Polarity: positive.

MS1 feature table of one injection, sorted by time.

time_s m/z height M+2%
6 335.166 7.1e3 -
6 344.243 6.1e3 -
7 318.161 7.3e3 -
7 314.245 7.9e3 -
9 345.152 7.3e3 -
9 323.232 7.2e3 -
9 323.992 5.9e3 -
10 319.017 7.1e3 -
11 338.967 6.2e3 -
13 364.164 1.1e4 -
13 385.148 1.0e4 -
13 390.236 9.9e3 -
13 351.305 9.0e3 -
14 383.242 1.1e4 -
14 365.343 1.1e4 -
14 364.282 1.1e4 -
14 380.350 9.5e3 -
14 388.220 9.4e3 -
14 351.178 8.9e3 -
14 350.186 8.8e3 -
14 375.347 6.3e3 -
14 363.214 9.0e3 -
14 390.403 8.4e3 -
15 371.140 1.0e4 -
15 387.193 1.0e4 -
15 366.238 9.3e3 -
15 374.981 9.3e3 -
15 368.253 9.2e3 -
15 389.028 8.6e3 -
16 398.943 1.1e4 -
16 357.327 9.0e3 -
16 353.114 6.7e3 -
16 374.379 6.0e3 -
17 355.197 1.1e4 -
17 382.440 1.1e4 -
17 355.321 6.8e3 -
17 376.283 6.7e3 -
17 361.014 9.9e3 -
17 375.393 9.4e3 -
17 377.230 8.8e3 -
17 373.271 8.5e3 -
17 350.949 6.9e3 -
17 365.207 6.4e3 -
17 379.306 6.2e3 -
18 379.334 1.0e4 -
18 361.295 9.8e3 -
18 352.209 9.6e3 -
18 373.365 9.5e3 -
18 367.034 8.9e3 -
18 358.262 8.2e3 -
18 360.226 7.9e3 -
18 356.218 6.2e3 -
19 359.961 9.7e3 -
19 395.241 9.4e3 -
19 390.338 9.3e3 -
19 387.382 8.9e3 -
19 381.168 8.6e3 -
19 371.156 8.0e3 -
19 394.145 8.0e3 -
19 366.385 7.7e3 -
19 355.154 5.5e3 -
19 355.211 9.9e3 -
19 370.146 8.8e3 -
19 367.135 7.8e3 -
19 354.096 6.7e3 -
20 386.398 9.6e3 -
20 363.165 8.4e3 -
20 391.357 8.4e3 -
20 355.139 8.2e3 -
21 357.312 1.1e4 -
21 381.079 1.0e4 -
21 352.223 8.6e3 -
21 364.204 8.6e3 -
21 350.327 6.3e3 -
27 407.352 1.3e3 -
27 404.292 1.3e3 -
27 442.338 7.9e2 -
27 400.709 6.1e2 -
27 407.299 2.1e3 -
27 412.402 1.3e3 -
28 406.991 1.2e3 -
28 405.280 1.2e3 -
28 402.218 1.2e3 -
28 402.409 9.6e2 -
29 401.375 5.3e3 -
29 447.383 2.5e3 -
29 406.306 2.2e3 -
29 438.379 1.9e3 -
29 448.282 1.5e3 -
29 433.278 1.3e3 -
29 412.250 1.3e3 -
29 436.303 1.2e3 -
29 423.381 1.0e3 -
29 416.425 1.0e3 -
29 408.011 9.4e2 -
29 416.230 5.6e3 -
29 405.210 5.4e3 -
29 433.255 4.3e3 -
29 406.250 4.2e3 -
29 419.352 3.9e3 -
29 410.399 3.5e3 -
29 409.232 3.1e3 -
29 414.125 2.5e3 -
29 400.309 2.2e3 -
29 413.117 2.1e3 -
29 441.320 2.1e3 -
29 403.295 2.0e3 -
29 426.406 1.9e3 -
29 407.188 1.9e3 -
29 424.304 1.8e3 -
29 412.365 1.6e3 -
29 405.353 1.5e3 -
29 400.183 1.5e3 -
29 417.321 1.5e3 -
29 405.910 1.5e3 -
29 441.208 1.4e3 -
29 426.429 1.4e3 -
29 410.205 1.4e3 -
29 404.788 1.3e3 -
29 404.010 1.3e3 -
29 411.415 1.2e3 -
29 419.333 1.1e3 -
29 402.200 1.0e3 -
30 407.225 7.0e3 -
30 443.333 5.6e3 -
30 416.287 5.0e3 -
30 405.335 4.1e3 -
30 421.280 3.4e3 -
30 404.957 3.3e3 -
30 407.168 3.3e3 -
30 429.089 3.2e3 -
30 415.233 3.2e3 -
30 419.372 3.2e3 -
30 426.140 3.1e3 -
30 410.166 2.8e3 -
30 425.324 2.6e3 -
30 442.329 2.5e3 -
30 404.362 2.1e3 -
30 411.327 2.0e3 -
30 413.430 1.8e3 -
30 423.308 1.8e3 -
30 423.162 1.7e3 -
30 404.910 1.6e3 -
30 401.994 1.6e3 -
30 449.374 1.6e3 -
30 433.183 1.6e3 -
30 428.891 1.4e3 -
30 431.277 1.4e3 -
30 443.315 1.4e3 -
30 416.252 1.3e3 -
30 409.400 1.3e3 -
30 429.989 1.3e3 -
30 428.305 1.1e3 -
31 417.283 1.1e4 -
31 425.375 1.1e4 -
31 400.379 1.0e4 -
31 405.226 1.0e4 -
31 422.397 9.6e3 -
31 404.992 9.6e3 -
31 409.383 8.6e3 -
31 413.304 8.5e3 -
31 410.187 8.2e3 -
31 425.215 6.8e3 16
31 417.261 6.7e3 -
31 437.257 6.6e3 -
31 408.289 6.2e3 -
31 423.346 6.2e3 -
31 447.292 6.2e3 -
31 437.214 5.5e3 -
31 441.355 5.3e3 -
31 446.371 5.1e3 -
31 405.393 4.9e3 -
31 403.273 4.8e3 -
31 415.321 4.7e3 -
31 422.344 4.7e3 -
31 426.261 4.4e3 -
31 412.191 3.7e3 -
31 432.386 3.5e3 -
31 445.313 3.2e3 -
31 420.346 3.2e3 -
31 431.352 3.1e3 -
31 401.303 3.1e3 -
31 433.005 3.0e3 -
31 411.184 3.0e3 -
31 403.174 2.9e3 -
31 431.293 2.9e3 -
31 401.118 2.7e3 -
31 422.287 2.6e3 -
31 404.226 2.5e3 -
31 404.751 2.5e3 -
31 404.205 2.4e3 -
31 433.331 2.4e3 -
31 414.431 2.3e3 -
31 415.037 2.3e3 -
31 400.778 2.2e3 -
31 418.330 2.2e3 -
31 414.253 2.2e3 -
31 412.451 2.2e3 -
31 429.957 2.1e3 -
31 421.182 2.1e3 -
